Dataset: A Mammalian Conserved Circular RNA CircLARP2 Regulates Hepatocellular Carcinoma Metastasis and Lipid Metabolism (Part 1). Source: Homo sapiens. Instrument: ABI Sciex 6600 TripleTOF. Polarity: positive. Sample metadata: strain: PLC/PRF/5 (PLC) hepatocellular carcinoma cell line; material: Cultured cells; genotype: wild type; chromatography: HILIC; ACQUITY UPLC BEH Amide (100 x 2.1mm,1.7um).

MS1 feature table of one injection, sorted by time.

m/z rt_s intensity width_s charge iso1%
280.185 459 2.2e3 9 - -
347.022 460 7.6e3 12 - -
629.309 460 2.9e3 3 2 61
535.077 460 2.5e3 8 - -
492.238 461 9.0e3 6 1 25
134.045 461 4.3e3 5 - -
313.062 461 4.3e3 3 - -
1134.435 461 3.3e3 4 - -
345.070 461 3.2e3 15 - -
625.817 461 2.9e3 6 2 56
1137.572 461 2.7e3 5 - -
1134.295 461 2.7e3 5 - -
271.101 461 2.7e3 11 - -
1131.017 461 2.3e3 3 - -
369.221 461 2.3e3 16 - -
465.178 461 8.1e3 3 - -
771.260 461 5.6e3 5 1 34
540.197 461 3.1e3 4 - -
1134.578 461 2.9e3 6 - -
1131.295 461 2.7e3 5 - -
1131.447 461 2.5e3 5 - -
1134.859 461 2.4e3 3 - -
1131.156 461 2.4e3 4 - -
372.222 461 2.4e3 11 - -
619.308 461 2.3e3 5 - -
236.148 462 7.0e3 10 2 26
692.323 462 6.1e3 4 1 33
401.211 462 3.8e3 10 - -
471.065 462 3.7e3 4 - -
941.120 462 3.1e3 4 - -
272.169 462 2.9e3 13 - -
538.082 462 2.5e3 4 - -
461.196 462 2.5e3 4 - -
318.201 462 2.3e3 5 - -
168.065 463 1.6e4 10 1 11
266.041 463 1.0e4 10 - -
248.031 463 9.6e3 10 - -
246.180 463 6.1e3 15 1 17
126.054 463 5.7e3 11 - -
590.089 463 4.4e3 3 - -
783.404 463 4.3e3 4 3 120
150.054 463 3.8e3 10 - -
466.010 463 3.8e3 4 - -
471.290 463 3.8e3 10 1 37
387.194 463 3.3e3 7 - -
1020.457 463 2.9e3 5 - -
647.077 463 2.7e3 8 - -
301.167 463 2.4e3 13 - -
347.120 463 2.4e3 9 - -
654.091 464 9.7e3 5 1 31
625.098 464 6.4e3 6 1 33
206.020 464 4.7e3 9 - -
768.297 464 3.5e3 4 - -
603.114 464 3.4e3 8 - -
601.279 464 2.4e3 6 - -
346.024 464 2.4e3 11 - -
998.479 464 2.3e3 5 1 76
340.016 465 7.3e3 10 - -
734.058 465 6.7e3 4 1 29
838.433 465 2.3e3 4 - -
304.160 466 1.2e4 11 - -
628.288 466 6.6e3 5 - -
359.190 466 4.5e3 12 1 28
619.262 466 3.3e3 4 - -
461.231 466 3.6e3 5 - -
691.315 466 3.5e3 7 2 68
334.120 466 3.0e3 6 - -
387.197 466 2.9e3 7 - -
636.285 466 2.9e3 4 - -
443.255 466 2.8e3 10 - -
702.305 466 2.4e3 7 2 67
981.127 466 2.4e3 4 - -
389.211 466 2.4e3 15 - -
489.120 467 3.8e3 5 - -
176.036 467 3.6e3 15 - -
443.260 467 2.4e3 7 - -
473.147 468 1.4e4 5 1 20
464.231 468 9.7e3 5 1 18
283.017 468 8.3e3 8 - -
465.179 468 5.7e3 4 - -
373.205 468 4.2e3 10 - -
646.320 468 2.3e3 7 1 61
261.033 468 2.3e3 6 - -
243.025 469 1.2e4 18 - -
569.326 469 1.1e4 4 1 35
727.321 469 9.5e3 4 1 33
188.175 469 9.1e3 29 1 12
450.015 469 8.0e3 11 1 16
285.168 469 6.0e3 5 - -
145.049 469 5.9e3 8 - -
852.927 469 3.4e3 11 2 107
449.073 469 3.2e3 3 - -
1015.530 469 3.2e3 4 - -
116.070 469 2.7e3 11 - -
1015.673 469 2.6e3 5 - -
1184.951 469 2.4e3 3 - -
1015.389 469 2.4e3 4 - -
451.165 470 1.2e4 5 1 20
299.083 470 4.7e3 3 - -
181.000 470 3.9e3 5 - -
